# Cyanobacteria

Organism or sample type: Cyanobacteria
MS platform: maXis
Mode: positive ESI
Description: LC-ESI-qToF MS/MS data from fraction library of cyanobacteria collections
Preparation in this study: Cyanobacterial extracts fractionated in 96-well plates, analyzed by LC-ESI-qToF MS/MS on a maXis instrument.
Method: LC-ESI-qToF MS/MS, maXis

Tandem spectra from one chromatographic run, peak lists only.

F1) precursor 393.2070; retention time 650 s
{"peaks": [[393.2088, 999], [391.2623, 52], [391.1978, 45], [391.1520, 50], [351.1895, 46], [349.0556, 47], [226.9562, 44], [211.9485, 61], [197.9774, 54], [158.9672, 58]]}

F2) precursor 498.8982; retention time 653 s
{"peaks": [[496.7977, 146], [495.7921, 145], [456.5328, 145], [455.5310, 665], [363.1019, 258], [330.3309, 109], [228.0603, 146], [227.0608, 999], [184.9791, 148], [159.0405, 156]]}

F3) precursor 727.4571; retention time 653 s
{"peaks": [[725.0837, 384], [722.8662, 552], [686.7725, 845], [658.7228, 489], [657.6948, 510], [594.1052, 433], [455.5254, 503], [295.0821, 419], [252.9988, 719], [227.0609, 999]]}

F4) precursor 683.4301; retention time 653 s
{"peaks": [[681.7646, 709], [652.7534, 392], [640.7485, 467], [613.6417, 999], [524.9975, 401], [503.5530, 383], [415.4227, 392], [250.2939, 513], [236.2608, 383], [227.0618, 999]]}

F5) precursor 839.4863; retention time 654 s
{"peaks": [[771.2136, 291], [703.1982, 552], [635.1860, 418], [583.5331, 481], [567.1621, 642], [499.1466, 324], [431.1192, 320], [363.1023, 409], [227.0597, 999], [159.0410, 239]]}

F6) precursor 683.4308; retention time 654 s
{"peaks": [[681.7690, 475], [680.7742, 640], [680.7097, 824], [671.6559, 485], [650.7205, 514], [635.2289, 504], [613.6452, 999], [595.6706, 504], [227.0623, 533], [159.0420, 611]]}

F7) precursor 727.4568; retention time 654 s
{"peaks": [[724.3675, 380], [685.7643, 582], [657.6761, 373], [640.7549, 403], [576.1078, 485], [321.0157, 574], [252.9961, 485], [227.0591, 999], [159.0408, 425], [91.0220, 380]]}

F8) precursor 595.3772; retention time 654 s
{"peaks": [[538.8538, 576], [525.5397, 999], [513.4893, 423], [395.0862, 369], [321.0143, 392], [295.0787, 530], [227.0648, 484], [171.1529, 530], [156.1544, 500], [113.1106, 361]]}

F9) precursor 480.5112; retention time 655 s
{"peaks": [[478.5346, 170], [477.4622, 275], [447.0001, 166], [442.5051, 232], [441.5070, 999], [395.4780, 196], [395.3394, 210], [348.0822, 166], [227.0623, 253], [101.1140, 214]]}

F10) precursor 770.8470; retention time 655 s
{"peaks": [[767.9028, 299], [703.1987, 493], [635.1855, 738], [567.1664, 740], [499.1423, 568], [431.1192, 541], [363.1035, 285], [266.0934, 240], [227.0608, 999], [159.0431, 248]]}

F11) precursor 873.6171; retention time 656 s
{"peaks": [[567.1566, 334], [456.5346, 219], [455.5296, 679], [442.5157, 212], [441.5096, 690], [439.7171, 615], [438.7142, 999], [431.1180, 219], [227.0609, 332], [159.0413, 434]]}

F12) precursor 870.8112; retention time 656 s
{"peaks": [[567.1630, 152], [456.5309, 174], [455.5326, 502], [441.5073, 335], [440.7167, 163], [439.7192, 390], [438.7144, 999], [431.1287, 120], [363.1032, 128], [227.0589, 424]]}

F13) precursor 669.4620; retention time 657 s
{"peaks": [[667.5619, 999], [550.7158, 261], [499.0264, 261], [431.0150, 517], [363.0049, 453], [229.0190, 384], [227.0047, 546], [195.0535, 266], [192.8082, 305], [158.9999, 571]]}

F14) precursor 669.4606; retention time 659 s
{"peaks": [[667.7047, 389], [667.6331, 558], [667.5564, 999], [432.0230, 314], [431.0620, 314], [356.9143, 290], [340.2406, 302], [312.3718, 314], [227.0032, 738], [159.0033, 319]]}

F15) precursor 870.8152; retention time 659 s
{"peaks": [[867.7385, 228], [703.0361, 192], [635.0322, 203], [456.4210, 317], [455.4240, 715], [442.4034, 195], [441.4027, 570], [431.0173, 392], [227.0067, 999], [158.9996, 345]]}

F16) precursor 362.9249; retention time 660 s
{"peaks": [[361.3613, 81], [361.3250, 108], [361.2300, 119], [346.2734, 89], [305.2292, 78], [295.0073, 78], [228.0131, 87], [227.0047, 999], [159.0022, 517], [130.0257, 96]]}

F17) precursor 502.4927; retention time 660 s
{"peaks": [[459.3272, 409], [456.9626, 454], [437.3396, 840], [388.9402, 575], [333.1910, 696], [306.9724, 424], [228.0131, 711], [227.0050, 817], [184.9309, 999], [159.0007, 969]]}

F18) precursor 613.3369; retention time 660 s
{"peaks": [[611.5211, 999], [529.0513, 862], [491.4114, 629], [481.1405, 657], [222.9411, 684], [214.2102, 684], [184.9350, 698], [183.1501, 616], [134.1272, 588], [91.0000, 643]]}

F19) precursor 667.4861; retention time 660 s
{"peaks": [[665.5931, 426], [664.7400, 409], [664.6111, 432], [636.5457, 358], [431.0204, 931], [429.3813, 307], [363.0141, 999], [231.2587, 363], [227.0071, 840], [158.9992, 312]]}

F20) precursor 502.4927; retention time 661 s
{"peaks": [[502.4937, 999], [500.5117, 129], [500.2702, 68], [438.2386, 68], [437.2387, 118], [400.2646, 70], [252.9034, 71], [226.9519, 159], [165.7986, 67], [129.9899, 70]]}

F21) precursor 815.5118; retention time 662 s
{"peaks": [[815.5110, 999], [813.4992, 115], [812.2200, 100], [591.5004, 108], [540.8840, 91], [401.9427, 91], [362.9301, 139], [337.8497, 130], [226.9503, 353], [158.9605, 211]]}

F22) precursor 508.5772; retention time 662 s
{"peaks": [[508.5764, 999], [469.3197, 205], [442.2882, 221], [441.3175, 276], [392.9085, 213], [312.2033, 237], [257.3124, 241], [226.9436, 197], [171.0625, 249], [158.9640, 332]]}

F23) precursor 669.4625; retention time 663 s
{"peaks": [[669.4653, 999], [667.4904, 32], [667.4045, 18], [666.9893, 50], [658.4646, 6], [469.9272, 6], [430.9137, 16], [401.9464, 7], [362.9260, 12], [226.9503, 25]]}

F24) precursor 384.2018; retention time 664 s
{"peaks": [[384.2015, 293], [381.3069, 116], [345.2170, 114], [344.2201, 532], [343.2196, 264], [342.2208, 999], [317.2083, 154], [315.2074, 147], [219.1011, 114], [217.1078, 139]]}

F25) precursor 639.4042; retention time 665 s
{"peaks": [[639.4059, 999], [637.3810, 72], [636.4556, 66], [635.4642, 74], [569.3172, 176], [553.3212, 82], [363.9285, 80], [362.9286, 74], [265.9612, 58], [226.9512, 183]]}

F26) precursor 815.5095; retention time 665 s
{"peaks": [[815.5064, 999], [813.5390, 146], [812.5171, 133], [591.4981, 204], [320.8634, 125], [268.9700, 112], [267.1777, 115], [226.9530, 115], [158.9725, 114], [135.0022, 164]]}

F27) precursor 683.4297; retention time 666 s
{"peaks": [[683.4346, 999], [681.5015, 272], [681.0065, 119], [613.3435, 183], [459.2390, 71], [371.8681, 61], [243.1720, 85], [236.8849, 71], [226.9512, 169], [214.1550, 73]]}

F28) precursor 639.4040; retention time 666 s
{"peaks": [[639.4076, 999], [637.3912, 106], [635.8768, 79], [570.9366, 81], [569.3142, 119], [362.9203, 114], [283.2584, 122], [243.1782, 92], [158.9637, 91], [129.9846, 126]]}

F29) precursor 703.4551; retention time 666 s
{"peaks": [[701.3944, 250], [670.4652, 333], [669.9637, 822], [669.4659, 999], [634.8754, 128], [566.8843, 266], [430.9167, 336], [362.9221, 140], [294.9343, 114], [226.9516, 624]]}

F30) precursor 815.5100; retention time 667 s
{"peaks": [[815.5135, 999], [669.4656, 77], [591.4885, 104], [430.9158, 87], [406.9910, 88], [353.2662, 145], [349.1485, 84], [325.0783, 88], [226.9533, 136], [219.1803, 85]]}
